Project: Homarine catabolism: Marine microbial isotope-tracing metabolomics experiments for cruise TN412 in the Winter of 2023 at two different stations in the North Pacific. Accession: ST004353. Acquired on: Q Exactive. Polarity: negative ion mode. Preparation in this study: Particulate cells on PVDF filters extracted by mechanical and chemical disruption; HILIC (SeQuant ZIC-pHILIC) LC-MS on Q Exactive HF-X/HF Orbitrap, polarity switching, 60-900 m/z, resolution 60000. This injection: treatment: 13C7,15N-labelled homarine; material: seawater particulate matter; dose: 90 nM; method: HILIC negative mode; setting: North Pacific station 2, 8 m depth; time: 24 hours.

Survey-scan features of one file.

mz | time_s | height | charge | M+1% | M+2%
471.943 | 447 | 6.9e4 | - | - | -
112.998 | 447 | 4.1e4 | - | - | -
76.987 | 448 | 2.9e5 | - | - | -
93.008 | 448 | 2.5e5 | - | - | -
134.071 | 448 | 2.2e5 | - | - | -
69.008 | 448 | 1.9e5 | - | - | -
61.002 | 448 | 1.8e5 | - | - | -
84.019 | 448 | 1.3e5 | - | - | -
190.073 | 448 | 1.2e5 | - | - | -
73.016 | 448 | 1.2e5 | - | - | -
152.046 | 448 | 1.1e5 | - | - | -
164.046 | 448 | 9.7e4 | - | - | -
174.078 | 448 | 9.2e4 | - | - | -
123.019 | 448 | 8.9e4 | - | - | -
158.046 | 448 | 8.7e4 | - | - | -
94.040 | 448 | 8.6e4 | - | - | -
137.046 | 448 | 6.9e4 | - | - | -
228.089 | 448 | 6.6e4 | - | - | -
155.035 | 448 | 6.4e4 | - | - | -
199.073 | 448 | 6.1e4 | - | - | -
191.057 | 448 | 5.5e4 | - | - | -
146.046 | 448 | 5.4e4 | - | - | -
243.100 | 448 | 5.3e4 | - | - | -
199.062 | 448 | 5.0e4 | - | - | -
116.034 | 448 | 5.0e4 | - | - | -
172.070 | 448 | 4.9e4 | - | - | -
440.861 | 448 | 4.8e4 | - | - | -
229.084 | 448 | 4.7e4 | - | - | -
93.033 | 449 | 2.4e5 | - | - | -
144.056 | 449 | 2.1e5 | - | - | -
85.039 | 449 | 6.3e4 | - | - | -
162.030 | 449 | 5.4e4 | - | - | -
200.057 | 449 | 4.9e4 | - | - | -
205.073 | 449 | 4.2e4 | - | - | -
201.089 | 450 | 5.4e4 | - | - | -
257.939 | 450 | 5.2e4 | - | - | -
100.003 | 450 | 4.7e4 | - | - | -
212.018 | 450 | 4.4e4 | - | - | -
122.966 | 451 | 2.3e5 | - | - | -
211.073 | 453 | 5.3e4 | - | - | -
119.043 | 453 | 4.1e4 | - | - | -
136.051 | 453 | 4.3e5 | - | - | -
154.061 | 453 | 6.3e4 | - | - | -
130.086 | 454 | 1.5e5 | - | - | -
93.028 | 454 | 5.5e4 | - | - | -
115.039 | 454 | 4.4e4 | - | - | -
61.027 | 456 | 7.0e4 | - | - | -
155.082 | 458 | 5.1e4 | - | - | -
114.935 | 460 | 5.0e4 | - | - | -
149.082 | 460 | 4.3e4 | - | - | -
124.058 | 460 | 4.3e4 | - | - | -
211.912 | 462 | 6.2e4 | - | - | -
168.049 | 463 | 9.6e4 | - | - | -
312.011 | 463 | 5.9e4 | - | - | -
471.943 | 463 | 5.5e4 | - | - | -
76.990 | 463 | 4.8e4 | - | - | -
212.236 | 463 | 4.8e4 | - | - | -
61.002 | 464 | 2.1e5 | - | - | -
246.930 | 466 | 5.9e4 | - | - | -
87.019 | 466 | 4.3e4 | - | - | -
76.969 | 467 | 4.1e5 | - | - | -
214.081 | 468 | 1.3e5 | - | - | -
109.051 | 468 | 5.3e4 | - | - | -
180.052 | 468 | 5.2e4 | - | - | -
115.050 | 468 | 4.9e4 | - | - | -
272.019 | 469 | 4.1e4 | - | - | -
257.939 | 471 | 4.5e4 | - | - | -
61.037 | 471 | 4.3e4 | - | - | -
61.017 | 472 | 2.3e5 | - | - | -
115.075 | 473 | 1.6e5 | - | - | -
159.077 | 474 | 5.2e4 | - | - | -
94.040 | 475 | 6.4e4 | - | - | -
76.987 | 476 | 2.0e5 | - | - | -
61.027 | 476 | 6.7e4 | - | - | -
204.088 | 476 | 6.4e4 | - | - | -
61.001 | 477 | 1.5e5 | - | - | -
212.132 | 478 | 4.4e4 | - | - | -
107.037 | 480 | 7.6e4 | - | - | -
193.073 | 480 | 5.6e4 | - | - | -
199.073 | 480 | 4.3e4 | - | - | -
149.082 | 480 | 4.1e4 | - | - | -
178.071 | 481 | 3.2e5 | - | - | -
116.071 | 481 | 2.9e5 | - | - | -
77.968 | 481 | 4.5e4 | - | - | -
125.994 | 483 | 1.2e5 | - | - | -
179.057 | 483 | 4.9e4 | - | - | -
212.017 | 483 | 4.6e4 | - | - | -
106.980 | 484 | 8.8e4 | - | - | -
61.027 | 484 | 6.8e4 | - | - | -
150.016 | 484 | 4.9e4 | - | - | -
121.059 | 484 | 4.9e4 | - | - | -
126.986 | 485 | 2.0e5 | - | - | -
159.030 | 485 | 5.8e4 | - | - | -
144.957 | 485 | 4.2e4 | - | - | -
126.995 | 485 | 4.1e4 | - | - | -
100.984 | 485 | 3.5e5 | - | - | -
79.956 | 485 | 1.3e5 | - | - | -
125.990 | 485 | 4.4e4 | - | - | -
129.031 | 487 | 5.0e4 | - | - | -
134.048 | 487 | 6.4e4 | - | - | -
119.048 | 487 | 4.3e4 | - | - | -
61.001 | 488 | 4.2e5 | - | - | -
61.115 | 489 | 1.8e5 | - | - | -
171.138 | 489 | 4.1e4 | - | - | -
203.093 | 490 | 6.9e4 | - | - | -
94.040 | 490 | 6.5e4 | - | - | -
212.235 | 491 | 4.6e4 | - | - | -
97.003 | 491 | 4.5e4 | - | - | -
211.912 | 492 | 5.4e4 | - | - | -
252.938 | 492 | 5.3e4 | - | - | -
146.024 | 492 | 4.1e4 | - | - | -
162.041 | 493 | 1.7e5 | - | - | -
61.004 | 493 | 5.1e4 | - | - | -
187.073 | 493 | 4.4e4 | - | - | -
337.906 | 493 | 4.3e4 | - | - | -
139.016 | 494 | 2.4e5 | - | - | -
109.005 | 494 | 7.1e4 | - | - | -
147.055 | 495 | 4.1e4 | - | - | -
161.046 | 498 | 1.2e5 | - | - | -
147.030 | 498 | 6.1e4 | - | - | -
239.105 | 498 | 5.4e4 | - | - | -
122.054 | 498 | 4.1e4 | - | - | -
61.017 | 499 | 2.7e5 | - | - | -
294.904 | 499 | 8.9e4 | - | - | -
143.035 | 499 | 5.5e4 | - | - | -
176.046 | 499 | 4.7e4 | - | - | -
99.055 | 499 | 4.2e4 | - | - | -
170.996 | 499 | 1.0e5 | - | - | -
210.078 | 499 | 9.6e4 | - | - | -
196.062 | 499 | 5.8e4 | - | - | -
109.051 | 499 | 5.8e4 | - | - | -
144.957 | 499 | 5.7e4 | - | - | -
199.073 | 499 | 5.6e4 | - | - | -
400.868 | 499 | 5.4e4 | - | - | -
243.100 | 499 | 5.2e4 | - | - | -
116.034 | 499 | 5.0e4 | - | - | -
158.035 | 499 | 5.0e4 | - | - | -
119.048 | 499 | 4.5e4 | - | - | -
202.073 | 500 | 1.0e5 | - | - | -
117.020 | 500 | 7.3e4 | - | - | -
242.104 | 500 | 4.7e4 | - | - | -
193.073 | 501 | 5.9e4 | - | - | -
100.984 | 502 | 3.6e5 | - | - | -
134.048 | 504 | 4.9e4 | - | - | -
257.939 | 504 | 4.1e4 | - | - | -
267.074 | 506 | 8.0e4 | - | - | -
61.027 | 506 | 7.0e4 | - | - | -
114.935 | 506 | 4.4e4 | - | - | -
61.027 | 507 | 7.9e4 | - | - | -
211.912 | 508 | 5.9e4 | - | - | -
212.236 | 508 | 4.9e4 | - | - | -
115.039 | 508 | 4.3e4 | - | - | -
471.943 | 512 | 4.2e4 | - | - | -
116.927 | 513 | 1.3e5 | - | - | -
146.045 | 513 | 5.4e4 | - | - | -
159.030 | 518 | 4.6e4 | - | - | -
246.930 | 519 | 1.1e5 | - | - | -
78.966 | 519 | 4.1e4 | - | - | -
146.965 | 520 | 6.5e4 | - | - | -
334.896 | 521 | 8.6e4 | - | - | -
312.902 | 521 | 5.2e4 | - | - | -
124.050 | 522 | 2.5e5 | - | - | -
183.067 | 522 | 8.5e4 | - | - | -
121.059 | 522 | 5.6e4 | - | - | -
116.024 | 523 | 2.0e5 | - | - | -
185.083 | 523 | 1.1e5 | - | - | -
115.029 | 523 | 8.2e4 | - | - | -
237.089 | 523 | 5.1e4 | - | - | -
123.067 | 523 | 5.1e4 | - | - | -
169.051 | 523 | 5.1e4 | - | - | -
131.043 | 523 | 4.9e4 | - | - | -
191.057 | 523 | 4.9e4 | - | - | -
143.035 | 523 | 4.8e4 | - | - | -
173.092 | 523 | 4.7e4 | - | - | -
157.011 | 523 | 4.6e4 | - | - | -
108.032 | 523 | 4.5e4 | - | - | -
132.019 | 523 | 4.4e4 | - | - | -
96.976 | 524 | 1.5e5 | - | - | -
122.035 | 525 | 3.0e5 | - | - | -
108.056 | 525 | 1.8e5 | - | - | -
116.927 | 525 | 1.4e5 | - | - | -
174.078 | 525 | 1.1e5 | - | - | -
98.035 | 525 | 9.8e4 | - | - | -
158.071 | 525 | 9.3e4 | - | - | -
76.003 | 525 | 9.1e4 | - | - | -
228.089 | 525 | 7.2e4 | - | - | -
137.046 | 525 | 7.0e4 | - | - | -
178.061 | 525 | 6.6e4 | - | - | -
166.061 | 525 | 6.1e4 | - | - | -
137.071 | 525 | 5.3e4 | - | - | -
242.104 | 525 | 4.8e4 | - | - | -
154.061 | 525 | 4.6e4 | - | - | -
109.005 | 525 | 4.4e4 | - | - | -
243.100 | 525 | 4.3e4 | - | - | -
230.105 | 525 | 4.2e4 | - | - | -
149.082 | 525 | 4.2e4 | - | - | -
107.024 | 525 | 2.6e5 | - | - | -
124.990 | 525 | 1.3e5 | - | - | -
84.027 | 525 | 6.5e4 | - | - | -
193.073 | 525 | 5.4e4 | - | - | -
